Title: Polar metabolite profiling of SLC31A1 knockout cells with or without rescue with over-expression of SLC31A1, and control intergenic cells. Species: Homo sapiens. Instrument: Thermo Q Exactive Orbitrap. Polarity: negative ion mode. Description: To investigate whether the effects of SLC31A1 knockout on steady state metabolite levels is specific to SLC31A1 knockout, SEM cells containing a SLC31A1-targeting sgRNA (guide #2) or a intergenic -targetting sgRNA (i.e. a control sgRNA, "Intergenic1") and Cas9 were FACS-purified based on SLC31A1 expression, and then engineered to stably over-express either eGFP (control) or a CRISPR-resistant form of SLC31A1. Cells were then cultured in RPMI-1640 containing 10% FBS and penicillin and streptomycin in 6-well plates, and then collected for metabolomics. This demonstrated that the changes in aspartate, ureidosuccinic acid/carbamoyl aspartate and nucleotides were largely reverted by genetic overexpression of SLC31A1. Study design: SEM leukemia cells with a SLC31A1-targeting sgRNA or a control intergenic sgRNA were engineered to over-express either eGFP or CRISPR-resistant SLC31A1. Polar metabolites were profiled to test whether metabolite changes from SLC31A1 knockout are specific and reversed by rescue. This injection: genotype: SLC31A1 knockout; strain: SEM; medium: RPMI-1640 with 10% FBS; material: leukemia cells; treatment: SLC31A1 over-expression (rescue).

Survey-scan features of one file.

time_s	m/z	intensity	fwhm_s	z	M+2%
200	570.902	4.8e5	13	-	-
200	172.958	2.9e6	6	-	-
200	165.997	1.8e6	86	-	-
200	95.980	1.3e6	116	-	-
200	179.001	1.2e6	18	-	-
200	174.997	8.7e5	59	-	-
200	128.933	7.3e5	11	-	-
200	132.057	7.1e5	5	-	-
200	111.056	6.8e5	13	-	-
200	192.998	6.4e5	11	-	-
200	458.943	6.0e5	29	-	-
200	154.015	5.5e5	80	-	-
200	170.001	4.8e5	13	-	-
200	383.058	4.7e5	10	-	-
200	198.954	4.5e5	8	-	-
200	124.052	4.4e5	11	-	-
200	572.899	4.2e5	10	-	-
200	82.041	3.7e5	14	-	-
200	178.928	3.5e5	26	-	-
202	178.983	1.3e6	6	-	-
202	148.987	7.6e5	8	-	-
202	184.952	5.4e5	8	-	-
202	788.545	4.3e5	8	-	-
202	299.122	3.4e5	19	-	-
204	886.853	7.0e5	16	-	-
204	458.876	5.4e5	22	-	-
204	167.989	4.3e5	17	-	-
204	121.998	3.6e5	8	-	-
205	462.900	1.0e6	19	-	-
205	367.971	8.1e5	17	-	-
205	89.024	6.9e5	10	-	-
205	369.204	6.2e5	22	-	-
205	609.424	6.1e5	38	-	-
205	224.986	4.9e5	12	-	-
205	105.022	3.9e5	14	-	-
205	393.989	3.5e5	10	-	-
205	488.912	3.3e5	5	-	-
207	135.030	3.8e6	13	-	-
207	99.009	1.1e6	13	-	-
207	204.981	9.5e5	16	-	-
207	149.001	6.8e5	10	-	-
207	522.854	5.5e5	5	-	-
207	109.987	4.3e5	10	-	-
208	526.863	5.9e5	17	-	-
208	168.999	3.8e6	14	-	-
208	123.011	6.3e5	11	-	-
208	381.970	5.7e5	19	-	-
208	194.007	4.5e5	13	-	-
210	152.971	3.7e6	38	-	-
210	92.014	7.3e5	8	-	-
210	117.019	6.5e5	14	-	-
210	112.999	5.9e5	45	-	-
210	320.973	3.8e5	5	-	-
210	111.986	3.5e5	10	-	-
211	400.948	3.3e5	10	-	-
212	854.882	3.1e6	25	-	-
212	876.863	9.2e5	14	-	-
212	322.980	6.1e5	15	-	-
212	83.991	5.5e5	8	-	-
212	584.908	4.5e5	11	-	-
212	449.922	4.3e5	8	-	-
212	553.939	4.2e5	13	-	-
212	177.997	3.5e5	6	-	-
213	366.969	7.9e5	19	-	-
213	319.969	2.6e6	18	-	-
213	183.066	1.9e6	17	-	-
213	426.977	1.8e6	14	-	-
213	392.987	1.3e6	40	-	-
213	166.999	9.9e5	21	-	-
213	167.958	8.4e5	6	-	-
213	413.959	4.9e5	8	-	-
213	169.998	4.7e5	11	-	-
215	136.004	2.9e6	21	-	-
215	552.937	2.1e6	13	-	-
215	166.054	1.3e6	13	-	-
215	109.983	8.4e5	19	-	-
215	152.982	8.2e5	10	-	-
215	221.022	7.5e5	5	-	-
215	170.009	4.9e5	6	-	-
215	126.988	3.8e5	6	-	-
215	554.933	3.3e5	11	-	-
216	260.923	2.0e6	35	-	-
216	80.965	1.7e6	29	-	-
216	274.985	1.3e6	19	-	-
216	125.036	1.1e6	13	-	-
216	120.009	1.0e6	81	-	-
216	265.148	7.8e5	6	-	-
216	426.698	6.6e5	6	-	-
216	480.892	5.7e5	8	-	-
216	404.929	5.5e5	19	-	-
216	94.996	4.8e5	8	-	-
216	341.957	4.3e5	16	-	-
216	186.964	4.2e5	11	-	-
216	364.991	3.4e5	11	-	-
216	343.967	3.4e5	5	-	-
218	490.882	3.6e6	4	1	-
218	411.964	3.5e6	16	-	-
218	151.963	3.1e6	33	-	-
218	212.965	2.4e6	14	-	-
218	412.956	2.1e6	16	-	-
